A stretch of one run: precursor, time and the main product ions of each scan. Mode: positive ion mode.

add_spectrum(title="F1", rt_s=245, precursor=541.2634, peak_mz=np.array([138.0512,144.1040,166.0517,173.0946,177.0537,251.1383,252.1365,252.1748,273.1234,541.2663]), intensity=np.array([0.134,0.176,0.341,0.135,0.136,1.000,0.264,0.296,0.177,0.514]))

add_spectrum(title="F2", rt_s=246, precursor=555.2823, peak_mz=np.array([116.0685,136.0390,137.0408,146.0600,192.0642,263.1408,265.1560,267.1710,511.2567,555.2796]), intensity=np.array([0.156,1.000,0.128,0.075,0.089,0.072,0.141,0.106,0.136,0.127]))

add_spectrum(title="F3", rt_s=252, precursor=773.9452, peak_mz=np.array([126.0216,337.2473,462.2681,463.2708,480.2766,481.2796,482.2765,498.2865,499.2910,516.3002]), intensity=np.array([0.082,0.031,0.187,0.068,1.000,0.346,0.106,0.254,0.056,0.093]))

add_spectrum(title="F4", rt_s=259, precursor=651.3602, peak_mz=np.array([167.0700,177.0534,229.1503,264.1208,265.1535,275.1765,280.1167,311.1737,341.1871,359.1948]), intensity=np.array([0.279,1.000,0.213,0.267,0.650,0.260,0.206,0.190,0.349,0.305]))

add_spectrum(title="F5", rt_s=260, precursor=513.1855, peak_mz=np.array([126.0221,145.0286,177.0553,178.0574,227.1432,319.2401,335.2372,337.2501,353.2470,462.2673]), intensity=np.array([0.313,0.230,1.000,0.117,0.113,0.085,0.080,0.159,0.094,0.188]))

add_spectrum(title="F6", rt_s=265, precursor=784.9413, peak_mz=np.array([86.0978,116.0702,195.1443,213.1253,215.1412,229.1519,286.1444,334.0823,352.1019,462.2628]), intensity=np.array([0.136,0.094,0.100,0.083,1.000,0.128,0.089,0.083,0.091,0.100]))

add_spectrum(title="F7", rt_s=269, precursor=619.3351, peak_mz=np.array([250.1072,363.1889,393.9699,413.9793,415.9728,455.9899,475.9974,477.9872,540.0049,558.0144]), intensity=np.array([0.718,0.202,0.332,0.245,0.199,0.223,0.216,0.460,1.000,0.293]))

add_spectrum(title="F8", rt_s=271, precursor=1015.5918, peak_mz=np.array([207.0628,337.2549,462.2652,463.2719,464.2725,480.2783,481.2776,498.2868,499.2909,516.2954]), intensity=np.array([0.126,0.125,1.000,0.401,0.166,0.760,0.236,0.766,0.182,0.340]))

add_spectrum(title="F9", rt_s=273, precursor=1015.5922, peak_mz=np.array([462.2660,463.2726,464.2710,480.2753,481.2778,482.2765,498.2895,499.2936,516.3002,538.2979]), intensity=np.array([1.000,0.333,0.126,0.543,0.249,0.143,0.707,0.160,0.250,0.111]))

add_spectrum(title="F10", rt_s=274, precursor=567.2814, peak_mz=np.array([116.0708,165.0672,192.0649,197.1065,233.1276,259.1062,260.1145,261.1239,262.1264,277.1573]), intensity=np.array([0.081,0.056,0.130,0.057,0.098,0.214,0.072,1.000,0.114,0.056]))

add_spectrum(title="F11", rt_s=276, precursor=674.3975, peak_mz=np.array([147.1172,148.1208,177.0550,187.1438,188.1445,207.0647,215.1398,286.1793,462.2697,672.3369]), intensity=np.array([0.105,0.092,0.222,1.000,0.197,0.172,0.956,0.562,0.138,0.092]))

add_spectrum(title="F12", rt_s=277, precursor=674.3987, peak_mz=np.array([86.0965,116.0718,165.0932,187.1451,188.1488,215.1384,286.1765,399.2557,462.2664,672.3845]), intensity=np.array([0.079,0.076,0.072,1.000,0.220,0.862,0.305,0.079,0.095,0.083]))

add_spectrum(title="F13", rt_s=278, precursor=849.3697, peak_mz=np.array([147.0447,177.0559,178.0578,323.0941,411.1902,439.1863,440.1852,585.2215,615.2375,616.2330]), intensity=np.array([0.274,1.000,0.141,0.347,0.177,0.762,0.152,0.263,0.239,0.130]))

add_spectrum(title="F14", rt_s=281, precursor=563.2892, peak_mz=np.array([116.0729,145.0297,177.0555,178.0577,181.1311,209.1279,225.1603,253.1541,263.1391,273.1611]), intensity=np.array([0.220,0.266,1.000,0.198,0.224,0.202,0.941,0.306,0.508,0.234]))

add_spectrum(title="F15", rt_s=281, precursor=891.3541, peak_mz=np.array([177.0560,181.0546,207.0659,291.1333,381.1327,382.1469,387.1441,415.1454,439.1909,579.2001]), intensity=np.array([1.000,0.310,0.183,0.717,0.157,0.155,0.188,0.165,0.206,0.303]))

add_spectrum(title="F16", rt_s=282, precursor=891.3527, peak_mz=np.array([177.0554,181.0489,207.0683,291.1338,292.1347,413.1241,415.1428,439.1879,579.1861,873.3330]), intensity=np.array([1.000,0.125,0.180,0.594,0.141,0.078,0.125,0.136,0.104,0.085]))

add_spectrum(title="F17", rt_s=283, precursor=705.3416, peak_mz=np.array([126.0220,162.0555,177.0522,190.0507,208.0607,209.0617,229.1579,337.2572,355.2655,462.2653]), intensity=np.array([0.070,0.412,0.100,0.316,1.000,0.106,0.104,0.085,0.114,0.093]))

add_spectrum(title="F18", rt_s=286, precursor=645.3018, peak_mz=np.array([147.0454,177.0559,181.0498,191.0719,234.1115,322.2081,468.2506,480.2477,498.2643,499.2633]), intensity=np.array([0.457,1.000,0.323,0.256,0.471,0.223,0.541,0.294,0.756,0.298]))

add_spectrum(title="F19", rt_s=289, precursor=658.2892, peak_mz=np.array([126.0231,151.0754,152.0810,175.0757,191.1065,192.1114,205.1258,207.1814,332.1864,344.1932]), intensity=np.array([0.270,1.000,0.145,0.204,0.543,0.137,0.222,0.170,0.239,0.162]))

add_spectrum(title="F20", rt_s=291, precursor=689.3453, peak_mz=np.array([120.0816,126.0230,146.0598,174.0546,184.0727,192.0648,193.0687,337.2558,355.2489,462.2703]), intensity=np.array([0.151,0.263,0.558,0.372,0.135,1.000,0.183,0.124,0.212,0.112]))

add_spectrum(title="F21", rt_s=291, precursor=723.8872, peak_mz=np.array([177.0557,190.0452,217.1199,218.1232,261.1599,331.0760,341.2212,462.2672,601.3684,714.4554]), intensity=np.array([0.261,0.089,1.000,0.256,0.116,0.098,0.096,0.178,0.119,0.107]))

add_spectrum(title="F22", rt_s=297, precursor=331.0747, peak_mz=np.array([154.0711,159.0244,160.0284,160.1252,166.0698,167.0714,182.0584,194.0599,228.0465,229.0514]), intensity=np.array([0.047,0.044,0.034,0.039,0.035,0.036,0.211,0.100,1.000,0.110]))

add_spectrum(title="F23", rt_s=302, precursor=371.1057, peak_mz=np.array([156.0791,182.0599,187.0157,194.0581,200.1978,216.1757,228.0480,229.0522,230.0205,230.0530]), intensity=np.array([0.054,0.145,0.035,0.033,0.061,0.042,1.000,0.226,0.040,0.062]))

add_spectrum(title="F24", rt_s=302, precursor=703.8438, peak_mz=np.array([173.1268,201.1227,208.0607,250.1215,278.1251,315.1674,337.2526,462.2654,463.2690,669.3140]), intensity=np.array([0.255,0.219,0.168,0.106,0.101,0.144,0.235,1.000,0.200,0.178]))

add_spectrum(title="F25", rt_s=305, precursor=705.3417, peak_mz=np.array([148.0051,190.0495,208.0613,215.1383,319.2416,337.2510,462.2652,463.2665,464.2667,530.2520]), intensity=np.array([0.126,0.134,0.360,0.274,0.138,0.486,1.000,0.252,0.126,0.149]))

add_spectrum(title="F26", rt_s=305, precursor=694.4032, peak_mz=np.array([177.0540,178.0584,185.0945,207.0644,215.1385,216.1458,276.1324,302.1711,383.2311,514.3249]), intensity=np.array([0.069,0.060,0.100,0.054,1.000,0.142,0.053,0.374,0.044,0.042]))

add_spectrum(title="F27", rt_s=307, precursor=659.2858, peak_mz=np.array([86.0944,145.0278,165.0930,177.0552,178.0582,229.1547,291.1396,299.1428,341.1204,483.3163]), intensity=np.array([0.110,0.108,0.566,1.000,0.193,0.151,0.148,0.124,0.146,0.150]))

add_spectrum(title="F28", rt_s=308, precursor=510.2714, peak_mz=np.array([120.0807,151.0739,152.0804,175.0629,177.0870,191.1079,220.1457,221.1430,248.1332,333.1991]), intensity=np.array([0.198,1.000,0.130,0.128,0.194,0.383,0.777,0.128,0.114,0.114]))

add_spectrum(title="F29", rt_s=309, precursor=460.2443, peak_mz=np.array([91.0554,116.0715,120.0811,121.0809,128.0703,160.0421,170.1168,171.1171,192.1473,220.1189]), intensity=np.array([0.083,0.449,1.000,0.117,0.047,0.051,0.106,0.051,0.048,0.046]))

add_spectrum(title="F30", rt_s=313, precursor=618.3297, peak_mz=np.array([197.1277,200.1409,263.1392,312.1670,328.2014,356.1906,455.9889,477.9855,540.0051,558.0182]), intensity=np.array([0.257,0.511,0.409,0.257,1.000,0.339,0.252,0.402,0.795,0.267]))

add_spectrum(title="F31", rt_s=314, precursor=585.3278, peak_mz=np.array([86.0975,116.0647,147.0436,216.1024,217.1066,229.1564,295.1755,329.1855,330.1791,357.1835]), intensity=np.array([0.084,0.066,0.068,1.000,0.209,0.069,0.075,0.638,0.088,0.123]))

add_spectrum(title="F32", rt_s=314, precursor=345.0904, peak_mz=np.array([100.0759,105.0678,107.0833,128.0503,145.1057,182.0607,194.0601,228.0468,229.0562,288.1264]), intensity=np.array([0.066,0.106,0.098,0.116,0.076,0.212,0.153,1.000,0.155,0.065]))

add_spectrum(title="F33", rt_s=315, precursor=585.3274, peak_mz=np.array([165.0988,177.0552,216.1006,217.1036,227.1018,229.1514,295.1822,329.1870,330.1855,357.1790]), intensity=np.array([0.059,0.087,1.000,0.200,0.057,0.063,0.055,0.348,0.079,0.187]))

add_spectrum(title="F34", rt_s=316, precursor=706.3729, peak_mz=np.array([146.0634,159.1154,192.0662,244.1308,319.2378,337.2500,379.2889,462.2632,463.2622,653.3316]), intensity=np.array([0.139,0.090,0.277,0.096,0.125,0.289,0.078,1.000,0.198,0.115]))

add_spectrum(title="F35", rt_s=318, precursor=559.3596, peak_mz=np.array([116.0678,145.0277,149.0679,149.1262,168.1695,169.0533,177.0537,187.1433,263.1367,269.2222]), intensity=np.array([0.071,0.229,0.071,0.096,0.081,0.199,1.000,0.138,0.073,0.163]))

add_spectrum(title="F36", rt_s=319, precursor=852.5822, peak_mz=np.array([229.1536,246.1458,344.2607,359.2326,361.2832,362.2878,365.3131,379.2940,380.2976,381.3015]), intensity=np.array([0.049,0.045,0.049,0.042,0.738,0.142,0.065,1.000,0.282,0.040]))

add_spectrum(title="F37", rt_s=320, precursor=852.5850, peak_mz=np.array([229.1546,246.1512,344.2552,359.2288,361.2834,362.2889,365.3176,379.2953,380.2971,381.2932]), intensity=np.array([0.055,0.042,0.035,0.056,0.436,0.110,0.069,1.000,0.200,0.062]))

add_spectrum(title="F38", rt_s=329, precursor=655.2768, peak_mz=np.array([117.0350,151.0742,165.0964,177.0549,177.1201,325.2125,479.2763,537.2217,653.3478,655.2741]), intensity=np.array([0.046,0.067,0.106,0.053,0.049,0.049,0.061,0.042,0.072,1.000]))

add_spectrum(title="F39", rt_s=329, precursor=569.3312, peak_mz=np.array([86.0976,116.0713,135.1135,200.1079,201.1089,268.1668,269.1698,313.1931,314.1931,341.1899]), intensity=np.array([0.053,0.079,0.040,1.000,0.124,0.085,0.052,0.259,0.070,0.100]))

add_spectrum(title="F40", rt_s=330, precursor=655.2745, peak_mz=np.array([136.0720,165.0923,168.1003,171.0775,189.1259,191.1067,264.1418,365.2410,395.3336,655.2739]), intensity=np.array([0.067,0.137,0.063,0.062,0.055,0.072,0.050,0.046,0.066,1.000]))

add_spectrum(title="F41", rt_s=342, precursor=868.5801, peak_mz=np.array([140.0770,146.0597,275.1991,363.3010,364.3003,365.3116,381.3098,382.3149,385.3459,510.2601]), intensity=np.array([0.073,0.079,0.076,0.553,0.190,0.077,1.000,0.126,0.106,0.095]))

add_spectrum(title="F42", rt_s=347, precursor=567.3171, peak_mz=np.array([116.0680,151.0759,191.1047,198.0916,199.0932,226.0858,227.0887,229.1537,311.1732,339.1724]), intensity=np.array([0.082,0.339,0.101,0.704,0.113,1.000,0.192,0.047,0.048,0.124]))

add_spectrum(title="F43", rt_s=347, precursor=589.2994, peak_mz=np.array([120.0814,251.1362,333.1527,379.1579,380.1750,413.1930,446.2438,447.2567,492.2532,589.3005]), intensity=np.array([0.131,0.091,0.120,0.201,0.085,0.104,0.248,0.098,0.263,1.000]))

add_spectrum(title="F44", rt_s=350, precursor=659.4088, peak_mz=np.array([116.0660,123.0782,123.1142,137.0561,217.1588,276.2045,296.1280,427.3219,622.3688,659.4130]), intensity=np.array([0.081,0.090,0.060,0.060,0.065,0.062,0.061,0.059,0.054,1.000]))

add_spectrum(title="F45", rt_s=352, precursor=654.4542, peak_mz=np.array([155.0781,163.1125,184.0711,187.0761,217.1591,337.2352,338.2411,425.3435,439.3574,457.3578]), intensity=np.array([0.113,0.112,0.179,0.110,0.142,1.000,0.133,0.152,0.150,0.118]))

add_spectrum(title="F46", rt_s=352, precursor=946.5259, peak_mz=np.array([229.1534,263.1375,315.1682,412.2236,462.2405,525.3052,569.3324,577.3035,716.3925,831.4683]), intensity=np.array([0.783,0.878,0.508,0.641,1.000,0.598,0.546,0.805,0.513,0.448]))

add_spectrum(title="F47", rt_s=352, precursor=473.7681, peak_mz=np.array([116.0718,120.0800,145.0983,229.1535,263.1361,271.1438,287.1743,315.1716,412.2253,462.2372]), intensity=np.array([1.000,0.166,0.109,0.122,0.153,0.127,0.668,0.335,0.154,0.225]))

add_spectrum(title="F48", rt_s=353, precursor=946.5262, peak_mz=np.array([229.1547,263.1381,412.2220,428.2507,462.2379,569.3366,577.3001,578.3008,716.4048,831.4777]), intensity=np.array([0.491,1.000,0.456,0.363,0.702,0.581,0.989,0.318,0.600,0.314]))

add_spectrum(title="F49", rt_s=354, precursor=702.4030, peak_mz=np.array([116.0725,229.1557,287.1736,315.1686,333.1811,334.1845,335.1781,402.2418,474.2640,587.3425]), intensity=np.array([0.047,0.113,0.050,0.042,1.000,0.195,0.061,0.033,0.138,0.037]))

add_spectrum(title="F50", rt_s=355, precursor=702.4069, peak_mz=np.array([229.1575,287.1774,288.1841,333.1804,334.1838,335.1907,361.1793,446.2679,474.2603,587.3451]), intensity=np.array([0.046,0.107,0.030,1.000,0.241,0.040,0.045,0.062,0.066,0.033]))

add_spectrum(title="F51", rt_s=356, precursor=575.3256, peak_mz=np.array([158.0952,172.1144,206.1026,229.1575,271.1811,272.1850,299.1715,319.1837,320.1848,399.2539]), intensity=np.array([0.184,0.139,0.131,0.117,1.000,0.314,0.458,0.200,0.114,0.193]))

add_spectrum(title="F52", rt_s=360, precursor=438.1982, peak_mz=np.array([123.1118,137.0655,139.0870,159.1155,175.1180,199.1547,205.1481,254.1487,303.1207,438.1935]), intensity=np.array([0.190,0.166,0.150,0.208,0.210,0.162,0.142,0.146,0.463,1.000]))

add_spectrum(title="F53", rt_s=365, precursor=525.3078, peak_mz=np.array([135.1171,184.0298,184.0753,185.0772,235.0941,257.1190,269.1621,270.1697,297.1544,308.2608]), intensity=np.array([0.043,0.044,1.000,0.151,0.032,0.026,0.320,0.075,0.115,0.029]))

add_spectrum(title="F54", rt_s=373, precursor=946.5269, peak_mz=np.array([263.1399,315.1708,412.2263,462.2380,525.3057,569.3340,577.3027,716.4050,831.4648,832.4659]), intensity=np.array([0.839,0.411,0.518,0.712,0.533,0.753,1.000,0.891,0.900,0.529]))

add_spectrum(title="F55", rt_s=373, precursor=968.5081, peak_mz=np.array([177.0538,313.2727,400.2742,549.2577,555.2429,595.2926,853.4487,924.4959,925.5059,968.5024]), intensity=np.array([0.018,0.019,0.017,0.018,0.016,0.030,0.023,0.020,0.018,1.000]))

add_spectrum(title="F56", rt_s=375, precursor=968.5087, peak_mz=np.array([164.0699,183.1046,367.1761,393.2588,396.2231,443.3445,583.2557,596.2833,925.4772,968.5073]), intensity=np.array([0.039,0.043,0.040,0.038,0.044,0.038,0.053,0.036,0.041,1.000]))

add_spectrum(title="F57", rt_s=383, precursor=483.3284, peak_mz=np.array([86.0944,104.1069,124.9997,130.0531,161.1348,184.0735,185.0793,258.1151,308.2961,309.2990]), intensity=np.array([0.028,0.130,0.039,0.037,0.031,1.000,0.099,0.042,0.225,0.166]))

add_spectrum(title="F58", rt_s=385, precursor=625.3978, peak_mz=np.array([151.0779,165.0898,191.1038,393.9678,413.3354,457.9785,540.0058,558.0140,622.0294,623.0284]), intensity=np.array([0.070,0.056,0.070,0.058,0.073,0.055,0.193,0.055,1.000,0.407]))

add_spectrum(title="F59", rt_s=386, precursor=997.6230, peak_mz=np.array([104.1032,184.0769,482.3260,483.2426,520.3383,521.3429,522.3583,542.3228,543.3203,566.3221]), intensity=np.array([0.087,0.065,0.054,0.053,1.000,0.393,0.083,0.243,0.080,0.041]))

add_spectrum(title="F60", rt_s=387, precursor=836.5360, peak_mz=np.array([104.1070,184.0730,279.2363,483.2436,484.2564,520.3326,521.3373,542.3217,543.3257,544.3380]), intensity=np.array([0.211,0.072,0.053,0.315,0.092,0.135,0.064,1.000,0.357,0.072]))

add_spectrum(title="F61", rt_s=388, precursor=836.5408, peak_mz=np.array([104.1065,105.1107,184.0725,483.1972,483.2513,484.2547,520.3417,542.3239,543.3329,544.3385]), intensity=np.array([0.182,0.044,0.092,0.052,0.266,0.062,0.064,1.000,0.168,0.058]))

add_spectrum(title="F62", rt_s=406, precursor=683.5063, peak_mz=np.array([177.1282,196.1400,235.1485,261.2196,280.2307,281.2278,313.2433,476.2438,681.3754,683.5069]), intensity=np.array([0.009,0.012,0.010,0.013,0.016,0.012,0.010,0.009,0.012,1.000]))

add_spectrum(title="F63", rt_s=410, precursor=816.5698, peak_mz=np.array([104.1077,105.0996,177.0535,184.0739,485.2653,486.2650,518.3177,544.3360,545.3387,546.3397]), intensity=np.array([0.301,0.032,0.039,0.026,0.350,0.103,0.056,1.000,0.307,0.053]))

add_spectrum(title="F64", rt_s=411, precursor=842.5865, peak_mz=np.array([104.1058,105.1104,184.0758,485.2632,486.2642,522.3568,544.2440,544.3342,545.3394,546.3485]), intensity=np.array([0.198,0.027,0.043,0.278,0.084,0.053,0.023,1.000,0.326,0.057]))

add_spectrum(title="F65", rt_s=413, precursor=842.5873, peak_mz=np.array([104.1064,485.2628,486.2736,522.3505,523.3456,544.3384,545.2716,545.3405,546.3491]), intensity=np.array([0.240,0.241,0.056,0.051,0.023,1.000,0.021,0.275,0.056]))

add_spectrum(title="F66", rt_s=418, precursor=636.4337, peak_mz=np.array([136.1219,137.1332,149.1306,165.0905,175.1489,185.1339,191.1850,205.1219,317.2056,636.4400]), intensity=np.array([0.324,0.521,0.363,0.684,0.331,0.437,0.342,0.347,0.484,1.000]))

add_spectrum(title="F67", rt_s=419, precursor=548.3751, peak_mz=np.array([95.0872,104.1079,124.9993,133.0978,184.0743,185.0702,207.9959,341.3011,461.2602,548.3831]), intensity=np.array([0.054,0.397,0.047,0.065,1.000,0.178,0.057,0.112,0.108,0.599]))

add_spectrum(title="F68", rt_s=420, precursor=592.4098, peak_mz=np.array([97.0670,134.0622,145.1020,147.1181,184.0778,199.0222,233.0824,335.2115,415.3573,592.4063]), intensity=np.array([0.137,0.172,0.137,0.150,0.183,0.271,0.167,0.172,0.163,1.000]))

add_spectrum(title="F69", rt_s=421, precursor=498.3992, peak_mz=np.array([89.0607,104.1064,133.0868,177.1118,184.0731,185.0623,186.0757,258.1181,327.1981,496.3348]), intensity=np.array([0.101,0.255,0.175,0.126,1.000,0.069,0.051,0.050,0.064,0.055]))

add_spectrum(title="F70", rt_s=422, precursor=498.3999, peak_mz=np.array([86.0952,89.0587,104.1061,123.0406,124.9950,133.0830,177.1105,184.0737,327.2036,481.3767]), intensity=np.array([0.079,0.121,0.170,0.059,0.055,0.192,0.076,1.000,0.081,0.081]))

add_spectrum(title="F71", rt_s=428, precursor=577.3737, peak_mz=np.array([137.0601,138.0666,161.0608,163.0743,177.0929,191.1046,203.0711,259.0639,277.0670,466.3427]), intensity=np.array([1.000,0.115,0.369,0.106,0.781,0.209,0.323,0.096,0.126,0.129]))

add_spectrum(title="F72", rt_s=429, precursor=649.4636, peak_mz=np.array([107.0850,175.0846,177.0501,335.2113,337.2430,338.2398,350.2457,433.2819,471.3402,649.4634]), intensity=np.array([0.043,0.071,0.073,0.078,0.114,0.054,0.049,0.047,0.050,1.000]))

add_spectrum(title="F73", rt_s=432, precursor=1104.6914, peak_mz=np.array([310.3140,341.3040,342.3108,464.2419,464.3164,465.3112,482.2542,482.3237,483.3262,484.3390]), intensity=np.array([0.036,0.221,0.063,0.029,0.145,0.024,0.045,1.000,0.307,0.028]))

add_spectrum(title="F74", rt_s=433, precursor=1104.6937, peak_mz=np.array([216.0655,341.3030,421.2601,464.3171,465.3134,482.3237,483.3260,484.3288,504.3047,546.3481]), intensity=np.array([0.028,0.175,0.032,0.085,0.061,1.000,0.195,0.062,0.058,0.034]))

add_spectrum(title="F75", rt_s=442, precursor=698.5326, peak_mz=np.array([265.0434,346.2723,347.2195,347.2723,348.2238,348.2803,375.2515,376.2564]), intensity=np.array([0.026,1.000,0.121,0.256,0.029,0.059,0.334,0.073]))

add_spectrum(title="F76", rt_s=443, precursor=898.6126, peak_mz=np.array([104.1064,105.1058,348.3083,487.2772,488.2743,546.3552,547.2812,547.3593,548.3593,601.3755]), intensity=np.array([0.328,0.033,0.027,0.184,0.043,1.000,0.031,0.237,0.088,0.025]))

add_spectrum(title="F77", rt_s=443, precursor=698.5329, peak_mz=np.array([175.1160,213.1128,217.1580,346.2703,347.2187,347.2711,348.2220,349.2261,375.2510,376.2513]), intensity=np.array([0.030,0.037,0.038,1.000,0.171,0.161,0.054,0.038,0.385,0.048]))

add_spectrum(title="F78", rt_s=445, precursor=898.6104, peak_mz=np.array([104.1080,155.0100,229.1631,291.1310,487.2467,487.2799,488.2788,546.3511,547.3580,548.3450]), intensity=np.array([0.327,0.070,0.055,0.068,0.071,0.153,0.084,1.000,0.320,0.090]))

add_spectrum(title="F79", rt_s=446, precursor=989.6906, peak_mz=np.array([104.1075,169.1163,279.2346,368.2473,524.3706,524.4374,525.3779,526.3790,546.3586,856.4577]), intensity=np.array([0.225,0.050,0.059,0.060,1.000,0.049,0.328,0.066,0.109,0.049]))

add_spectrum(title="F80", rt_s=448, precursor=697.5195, peak_mz=np.array([259.0969,263.1413,293.2154,306.2789,307.2819,318.1503,346.2688,375.2619,419.2615,697.5187]), intensity=np.array([0.043,0.045,0.054,0.178,0.082,0.047,0.073,0.072,0.050,1.000]))

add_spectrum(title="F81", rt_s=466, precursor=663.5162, peak_mz=np.array([119.0946,137.1308,188.0891,309.2399,310.2382,335.2180,377.2019,377.2658,378.2676,661.4500]), intensity=np.array([0.048,0.045,0.054,0.486,0.139,0.057,0.059,1.000,0.359,0.118]))

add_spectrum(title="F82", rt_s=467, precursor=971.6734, peak_mz=np.array([198.9869,199.0214,200.0241,377.2622,383.3633,441.3441,459.3815,617.3992,618.4075,619.4026]), intensity=np.array([0.061,1.000,0.044,0.212,0.045,0.055,0.077,0.651,0.255,0.107]))

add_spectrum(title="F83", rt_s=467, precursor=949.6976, peak_mz=np.array([159.0288,245.2255,263.2371,337.2782,338.2759,355.2960,377.2660,383.3679,384.3727,401.3766]), intensity=np.array([0.143,0.226,0.358,0.263,0.161,0.152,0.198,1.000,0.439,0.234]))

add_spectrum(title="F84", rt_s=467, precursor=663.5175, peak_mz=np.array([109.1037,119.0846,131.0844,307.2237,309.2395,310.2390,377.2112,377.2662,378.2699,431.3877]), intensity=np.array([0.088,0.051,0.047,0.058,0.112,0.046,0.054,1.000,0.157,0.049]))

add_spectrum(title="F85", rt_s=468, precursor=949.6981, peak_mz=np.array([107.0878,187.1491,245.2244,263.2363,337.2731,338.2815,377.2695,383.3667,384.3735,401.3816]), intensity=np.array([0.083,0.068,0.160,0.269,0.149,0.091,0.141,1.000,0.295,0.184]))

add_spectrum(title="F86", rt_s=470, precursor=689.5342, peak_mz=np.array([331.2243,332.2267,333.2383,335.2551,336.2584,377.2662,378.2697,379.2714]), intensity=np.array([0.046,0.036,0.034,0.149,0.055,1.000,0.249,0.026]))

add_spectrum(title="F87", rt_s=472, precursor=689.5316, peak_mz=np.array([331.2261,332.2287,335.2563,336.2561,377.2661,378.2696,379.2638]), intensity=np.array([0.059,0.022,0.201,0.055,1.000,0.249,0.025]))

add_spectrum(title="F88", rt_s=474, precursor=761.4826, peak_mz=np.array([86.0967,121.1001,182.0813,184.0754,221.0024,260.0811,275.1227,276.1167,292.0911,761.4808]), intensity=np.array([0.071,0.062,0.109,0.213,0.067,0.075,0.068,0.062,0.078,1.000]))

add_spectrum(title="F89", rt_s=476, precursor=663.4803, peak_mz=np.array([81.0672,133.0295,189.0939,248.0224,331.2253,335.2545,337.2275,660.4694,661.4863,663.4796]), intensity=np.array([0.063,0.062,0.071,0.062,0.067,0.076,0.081,0.068,0.073,1.000]))

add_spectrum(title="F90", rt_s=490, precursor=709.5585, peak_mz=np.array([102.0897,185.1025,219.0824,306.2569,347.1716,353.2679,354.2684,379.2816,380.2848,707.4617]), intensity=np.array([0.053,0.060,0.065,0.057,0.057,1.000,0.240,0.970,0.134,0.061]))

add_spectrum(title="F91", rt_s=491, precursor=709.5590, peak_mz=np.array([133.0860,349.2129,351.2425,353.1804,353.2676,354.2702,377.2666,379.2823,380.2834,381.2872]), intensity=np.array([0.052,0.075,0.046,0.042,1.000,0.244,0.041,0.910,0.234,0.051]))

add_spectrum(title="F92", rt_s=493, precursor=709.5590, peak_mz=np.array([349.2623,351.2416,353.2642,354.2660,355.2733,379.2325,379.2843,380.2836,381.2865,707.4659]), intensity=np.array([0.106,0.079,0.980,0.268,0.090,0.075,1.000,0.227,0.130,0.083]))

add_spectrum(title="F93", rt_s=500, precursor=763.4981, peak_mz=np.array([184.0733,379.2807,403.2744,405.2943,406.3083,408.3245,666.4505,667.4413,761.4581,763.5007]), intensity=np.array([0.101,0.059,0.029,0.062,0.030,0.033,0.050,0.039,0.040,1.000]))

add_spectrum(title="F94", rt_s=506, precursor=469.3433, peak_mz=np.array([119.0907,130.0698,146.0598,159.0907,165.0874,188.0730,189.0704,207.9835,210.0284,430.3843]), intensity=np.array([0.062,0.056,0.198,0.458,0.059,1.000,0.141,0.069,0.066,0.056]))

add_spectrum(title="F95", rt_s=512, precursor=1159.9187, peak_mz=np.array([349.2031,544.3639,588.3730,591.4653,592.4577,593.4669,754.4313]), intensity=np.array([0.056,0.059,0.056,1.000,0.322,0.174,0.055]))

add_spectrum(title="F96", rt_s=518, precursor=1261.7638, peak_mz=np.array([186.0767,204.0870,222.0905,366.0351,366.1398,367.1458,368.1499,369.1535,528.1900,665.9916]), intensity=np.array([0.026,0.155,0.027,0.033,1.000,0.124,0.065,0.030,0.030,0.025]))

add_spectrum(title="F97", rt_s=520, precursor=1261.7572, peak_mz=np.array([186.0727,204.0891,366.1397,367.1455,368.1439]), intensity=np.array([0.046,0.160,1.000,0.106,0.058]))

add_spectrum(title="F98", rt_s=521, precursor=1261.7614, peak_mz=np.array([186.0804,204.0875,366.1389,367.1423,368.1409,572.5227]), intensity=np.array([0.033,0.214,1.000,0.175,0.027,0.027]))

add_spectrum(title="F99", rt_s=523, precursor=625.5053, peak_mz=np.array([119.0888,177.0527,279.2349,393.9724,415.9703,476.0042,540.0074,622.0331,623.0374,623.4108]), intensity=np.array([0.088,0.145,0.250,0.100,0.103,0.089,0.206,1.000,0.303,0.135]))

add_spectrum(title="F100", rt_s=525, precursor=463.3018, peak_mz=np.array([110.0732,133.0977,135.1182,145.0281,149.0568,165.0475,177.0559,177.1492,178.0605,203.1074]), intensity=np.array([0.057,0.048,0.048,0.532,0.108,0.047,1.000,0.047,0.118,0.056]))

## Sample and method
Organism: Mus musculus
Instrument: maXis
Preparation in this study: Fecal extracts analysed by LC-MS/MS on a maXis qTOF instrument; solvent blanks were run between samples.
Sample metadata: time: 48 hours; treatment: antibiotics (ampicillin, vancomycin, neomycin, metronidazole) and bile acid gavage; method: maXis qTOF, LC-MS/MS; material: feces
Dataset: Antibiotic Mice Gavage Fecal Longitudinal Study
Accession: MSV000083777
